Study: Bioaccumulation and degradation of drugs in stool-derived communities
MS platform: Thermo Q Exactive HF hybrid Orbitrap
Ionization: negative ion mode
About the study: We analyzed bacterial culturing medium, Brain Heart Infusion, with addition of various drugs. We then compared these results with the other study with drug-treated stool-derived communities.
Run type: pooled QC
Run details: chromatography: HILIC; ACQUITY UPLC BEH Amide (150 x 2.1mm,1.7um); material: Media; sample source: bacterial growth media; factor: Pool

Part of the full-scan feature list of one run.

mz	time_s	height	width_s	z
202.997	156	2.2e5	2	-
110.987	156	2.2e5	2	-
666.348	156	1.2e6	2	1
129.018	156	9.1e5	9	-
205.065	156	8.5e5	2	-
353.157	156	6.8e5	2	-
704.309	156	6.7e5	2	1
774.333	156	6.2e5	2	1
275.089	156	5.6e5	2	-
335.146	156	5.1e5	2	-
132.066	156	3.5e5	2	-
640.332	157	8.8e5	2	-
292.131	157	6.7e5	2	-
435.200	157	6.3e5	2	-
241.081	157	3.7e5	2	-
445.231	157	2.9e5	2	-
188.092	157	1.1e6	3	-
447.192	157	9.3e5	2	-
302.172	157	7.2e5	5	-
576.235	157	6.8e5	2	-
286.104	157	4.8e5	2	-
159.040	157	3.8e5	2	-
104.034	157	3.1e5	4	-
129.102	157	2.6e5	3	-
469.205	157	2.2e5	2	-
452.252	157	2.0e5	2	-
333.973	157	1.8e5	2	-
385.257	157	1.8e5	2	-
371.194	157	1.6e5	3	-
351.104	157	4.2e5	2	-
261.073	157	3.9e5	3	-
407.167	157	3.0e5	2	-
373.123	157	2.8e5	2	-
289.141	157	2.8e5	2	-
327.117	157	2.5e5	3	-
153.066	157	2.4e5	2	-
64.782	157	2.4e5	3	-
283.055	157	2.0e5	2	-
60.766	157	1.8e5	2	-
359.055	157	1.8e5	3	-
308.125	157	1.7e5	2	-
60.765	157	1.6e5	2	-
431.142	158	8.8e5	2	-
475.205	158	5.8e5	2	-
854.428	158	4.3e5	2	-
329.060	158	4.1e5	2	-
433.194	158	3.9e5	2	-
314.993	158	3.5e5	2	-
64.783	158	2.4e5	3	-
461.189	158	1.8e5	3	-
141.066	158	1.6e5	2	-
275.071	158	7.7e5	2	-
576.271	158	4.2e5	2	-
250.094	158	3.3e5	5	-
277.123	158	2.8e5	2	-
406.183	158	2.7e5	3	-
474.221	158	1.8e5	2	-
327.168	158	1.7e5	3	-
171.077	158	1.6e5	2	-
218.116	158	1.5e5	2	-
395.131	159	7.8e5	2	-
331.113	159	5.8e5	3	-
435.246	159	4.9e5	2	-
242.126	159	4.3e5	2	-
187.072	159	2.4e5	3	-
350.137	159	1.7e5	3	-
353.048	159	3.3e5	3	-
202.072	159	2.3e5	2	-
235.076	160	1.3e6	2	-
438.210	160	1.1e6	2	-
315.093	160	1.1e6	2	-
281.114	160	9.9e5	2	-
436.157	160	7.3e5	2	-
209.066	160	7.1e5	5	-
355.199	160	7.0e5	2	-
191.763	160	5.8e5	5	-
332.183	160	5.4e5	2	-
163.024	160	4.5e5	3	-
310.097	160	3.5e5	5	-
439.193	160	2.8e5	2	-
215.114	160	2.6e5	2	-
202.035	160	2.4e5	4	-
227.103	160	1.4e6	3	-
348.124	160	1.2e6	2	-
229.046	160	1.1e6	3	-
156.066	160	1.1e6	3	-
316.115	160	9.8e5	2	-
424.032	160	9.4e5	2	-
130.061	160	9.1e5	2	-
387.061	160	8.3e5	3	-
262.087	160	8.3e5	2	-
354.141	160	6.9e5	2	-
179.730	160	5.9e5	1	-
265.094	160	5.9e5	2	-
178.384	160	5.7e5	1	-
190.280	160	5.6e5	7	-
131.034	160	5.2e5	2	-
383.167	160	5.1e5	2	-
454.204	160	4.5e5	3	-
357.251	160	4.4e5	3	-
314.100	160	4.4e5	3	-
89.780	160	3.8e5	2	-
443.215	160	3.5e5	3	-
218.103	160	3.3e5	2	-
431.215	160	3.1e5	4	-
194.027	160	3.0e5	4	-
245.078	160	3.0e5	5	-
456.247	160	3.0e5	2	-
219.051	160	2.9e5	3	-
243.018	160	2.8e5	3	-
415.220	160	2.7e5	2	-
276.073	160	2.3e5	5	-
261.979	160	2.3e5	3	-
185.006	160	1.9e5	9	-
473.225	160	1.8e5	5	-
398.204	160	1.5e5	5	-
230.067	160	1.5e6	2	-
278.981	160	1.4e6	3	-
360.178	160	1.2e6	6	-
278.125	160	1.2e6	3	-
626.298	160	9.7e5	2	1
330.077	160	9.6e5	2	-
196.072	160	9.4e5	2	-
68.995	160	9.4e5	21	-
191.032	160	8.8e5	5	-
130.050	160	6.8e5	3	-
458.188	160	6.5e5	2	-
187.941	160	6.3e5	7	-
522.231	160	6.0e5	3	-
329.183	160	5.9e5	3	-
440.081	160	5.0e5	2	-
284.045	160	4.2e5	2	-
131.045	160	4.1e5	2	-
245.042	160	4.0e5	2	-
283.152	160	3.9e5	2	-
417.199	160	3.9e5	5	-
338.136	160	3.7e5	2	-
529.263	160	3.3e5	3	-
180.014	160	2.8e5	2	-
251.077	160	2.7e5	2	-
326.124	160	2.6e5	2	-
166.017	160	2.5e5	2	-
272.089	160	2.4e5	3	-
472.241	160	2.2e5	11	-
401.205	160	1.8e5	8	-
89.043	160	1.7e5	2	-
226.119	160	1.6e5	3	-
424.194	161	1.5e6	3	1
504.147	161	1.2e6	2	-
279.099	161	1.2e6	2	-
525.231	161	9.8e5	2	-
470.151	161	8.5e5	2	-
560.240	161	8.3e5	2	1
544.263	161	8.1e5	2	-
155.046	161	6.9e5	3	-
284.137	161	6.4e5	2	-
205.035	161	6.3e5	5	-
446.142	161	5.8e5	2	-
371.266	161	4.9e5	4	-
498.231	161	4.2e5	2	-
298.070	161	4.0e5	1	-
484.216	161	3.9e5	2	-
385.173	161	3.1e5	2	-
234.062	161	2.5e5	4	-
261.088	161	2.4e5	1	-
200.056	161	2.3e5	9	-
313.116	161	2.0e5	3	-
486.257	161	2.0e5	4	-
134.894	161	1.9e5	5	-
263.071	161	1.0e6	2	-
191.055	161	6.2e5	3	-
422.142	161	4.5e5	2	-
289.141	161	3.8e5	2	-
573.268	161	3.3e5	4	-
262.057	161	2.8e5	5	-
344.055	161	2.6e5	3	-
392.117	161	2.2e5	2	-
470.226	161	1.8e5	7	-
306.113	161	1.8e5	4	-
317.045	161	1.7e5	2	-
435.189	162	1.3e6	3	1
526.216	162	1.1e6	2	1
358.125	162	5.3e5	5	-
574.273	162	2.8e5	2	-
129.936	162	1.3e5	7	-
421.183	162	1.4e6	3	-
484.242	162	1.3e6	2	1
315.168	162	1.1e6	5	1
226.039	162	1.0e6	4	-
202.997	162	3.9e5	4	-
458.226	162	2.9e5	4	-
292.140	162	2.8e5	6	-
173.056	162	1.7e5	3	-
170.990	163	1.4e6	2	-
171.077	163	9.2e5	2	-
298.114	163	9.2e5	2	-
72.008	163	8.1e5	2	-
753.380	163	7.9e5	2	1
267.099	163	7.4e5	4	-
476.152	163	7.4e5	3	1
259.091	163	7.1e5	2	-
120.054	163	6.9e5	2	-
186.038	163	5.7e5	3	-
119.047	163	5.1e5	2	-
495.258	163	4.5e5	2	-
201.124	163	3.4e5	2	-
396.054	163	3.2e5	2	-
61.279	163	3.0e5	5	-
317.135	163	3.0e5	3	-
201.099	163	2.9e5	2	-
61.278	163	2.7e5	5	-
206.066	163	2.6e5	2	-
313.152	163	2.4e5	3	-
246.111	163	2.4e5	5	-
359.108	163	2.1e5	2	-
217.976	163	2.0e5	2	-
389.204	163	1.9e5	3	-
206.049	163	1.7e5	3	-
402.200	163	1.6e5	9	-
309.109	163	1.2e6	2	-
628.311	163	1.1e6	3	1
256.130	163	1.0e6	2	-
182.057	163	9.8e5	2	-
379.173	163	6.0e5	5	-
331.162	163	5.0e5	5	-
140.966	163	4.3e5	2	-
375.188	163	3.4e5	5	-
663.300	163	3.3e5	2	-
258.979	163	3.0e5	2	-
459.210	163	2.4e5	4	-
275.125	163	2.3e5	7	-
165.074	163	2.0e5	13	-
260.114	163	1.7e5	2	-
415.147	163	1.7e5	3	-
207.051	163	1.6e5	6	-
341.183	163	1.4e5	3	-
295.093	163	1.2e6	2	-
369.043	163	1.2e6	2	-
294.110	163	3.0e5	2	-
372.105	163	2.4e5	2	-
115.087	163	1.7e5	2	-
238.002	163	1.5e5	2	-
331.023	163	1.4e5	3	-
385.137	164	7.4e5	3	-
288.120	164	6.4e5	3	-
569.295	164	4.5e5	2	-
607.214	164	4.5e5	2	-
366.131	164	3.0e5	2	-
263.107	164	3.0e5	2	-
470.189	164	2.6e5	2	-
557.221	164	2.6e5	1	-
357.178	164	2.4e5	3	-
321.049	164	2.0e5	2	-
217.083	164	1.9e5	2	-
460.168	164	1.6e5	3	-
526.252	164	1.3e5	3	-
489.203	164	1.1e6	3	-
163.024	164	7.6e5	3	-
811.422	164	7.5e5	3	1
456.210	164	3.6e5	3	-
866.391	164	3.5e5	3	-
514.252	164	2.7e5	2	-
335.146	164	2.3e5	3	-
380.146	164	2.1e5	3	-
165.079	164	1.7e5	5	-
448.241	164	1.4e5	2	-
543.279	165	1.3e6	2	1
422.178	165	6.6e5	2	-
371.121	165	4.6e5	2	-
357.251	165	4.5e5	3	1
241.130	165	3.8e5	2	-
478.191	165	3.6e5	2	-
336.121	165	3.2e5	4	-
188.056	165	3.1e5	3	-
160.061	165	2.9e5	3	-
410.107	165	2.5e5	3	-
360.050	165	2.2e5	2	-
261.073	165	2.0e5	2	-
213.088	165	2.0e5	5	-
204.051	165	1.8e5	3	-
420.199	165	1.7e5	2	-
494.199	165	1.6e5	2	-
165.000	165	1.6e5	2	-
295.006	165	1.5e5	2	-
91.049	165	1.5e5	2	-
233.155	165	1.4e5	7	-
372.189	165	1.3e5	5	-
413.070	165	1.3e6	2	1
308.125	165	7.6e5	2	-
317.098	165	6.7e5	3	-
374.118	165	3.8e5	2	-
359.194	165	3.4e5	4	-
566.751	165	3.1e5	2	-
476.215	165	2.5e5	2	-
216.099	165	2.4e5	4	-
261.099	165	2.2e5	2	-
541.263	165	2.2e5	2	-
296.102	165	2.0e5	2	-
314.136	165	1.8e5	2	-
210.088	165	1.1e6	3	-
209.066	165	1.0e6	3	-
685.319	165	9.4e5	3	2
560.258	165	5.8e5	3	-
657.323	165	2.9e5	1	-
632.205	165	2.6e5	1	-
351.141	165	2.1e5	3	-
324.120	165	1.8e5	2	-
507.157	165	1.4e5	2	-
422.070	165	1.4e5	2	-
746.357	166	4.9e5	3	1
506.273	166	3.1e5	2	-
716.348	166	2.2e5	2	-
343.235	166	1.9e5	3	-
355.235	166	1.8e5	3	-
555.351	166	1.7e5	2	-
476.236	166	1.4e5	2	-
210.991	166	1.2e6	2	-
284.137	166	9.6e5	2	-
270.121	166	5.2e5	2	-
251.078	166	4.3e5	2	-
444.210	166	2.9e5	8	-
307.115	166	2.5e5	2	-
420.235	166	2.3e5	3	-
366.216	166	2.1e5	2	-
583.200	166	1.8e5	2	-
506.155	166	1.4e5	2	-
325.017	166	1.3e5	3	-
224.023	167	6.7e5	2	-
166.034	167	4.9e5	2	-
430.194	167	3.9e5	3	-
500.237	167	3.4e5	3	-
385.257	167	3.1e5	3	-
375.161	167	2.7e5	6	-
224.077	167	2.6e5	2	-
216.110	167	2.5e5	2	-
645.311	167	2.4e5	3	1
168.981	167	2.1e5	2	-
521.210	167	1.5e5	2	-
452.179	167	1.5e5	2	-
379.086	167	1.5e5	3	-
229.083	167	1.0e6	2	-
387.189	167	8.8e5	2	-
428.215	167	6.9e5	2	-
320.173	167	5.3e5	2	-
338.184	167	5.1e5	2	-
691.236	167	4.3e5	2	1
263.071	167	4.2e5	3	-
407.167	167	4.1e5	5	-
572.115	167	3.6e5	2	-
444.174	167	2.8e5	2	-
421.246	167	1.7e5	2	-
201.088	168	1.4e6	2	-
191.071	168	1.4e6	3	-
504.147	168	1.1e6	4	1
517.214	168	1.1e6	2	1
216.051	168	3.2e5	4	-
339.087	168	1.8e5	2	-
571.274	168	1.8e5	2	-
446.191	168	1.7e5	2	-
379.136	168	1.7e5	2	-
381.153	168	1.6e5	3	-
75.525	168	1.4e5	2	-
325.126	168	1.4e5	3	-
272.125	168	1.3e5	2	-
292.167	168	1.3e6	3	1
499.252	168	1.3e6	2	-
253.131	168	1.1e6	2	-
188.104	168	5.8e5	2	-
431.179	168	5.2e5	4	-
513.232	168	4.5e5	2	-
238.987	168	4.2e5	3	-
284.099	168	3.7e5	2	-
287.136	168	3.7e5	4	-
353.183	168	3.1e5	2	-
180.077	168	3.0e5	2	-
369.043	168	2.8e5	2	-
474.221	168	2.6e5	5	-
327.167	168	2.2e5	2	-
264.109	168	2.2e5	4	-
303.083	168	2.2e5	10	-
105.031	168	2.1e5	2	-
435.236	168	2.1e5	2	-
546.243	168	1.4e5	2	-
74.024	168	1.3e6	2	-
373.173	168	1.2e6	5	1
392.114	168	1.0e6	2	-
290.136	168	8.5e5	2	-
429.199	168	7.0e5	2	-
546.735	168	6.4e5	3	-
72.008	168	6.3e5	2	-
180.981	168	5.1e5	3	-
85.028	168	4.8e5	8	-
445.194	168	3.6e5	2	-
182.996	168	3.6e5	3	-
295.093	168	3.3e5	2	-
549.088	168	3.0e5	2	-
406.183	168	2.8e5	4	-
447.210	168	2.4e5	4	-
388.184	168	2.1e5	2	-
191.011	169	9.5e5	11	-
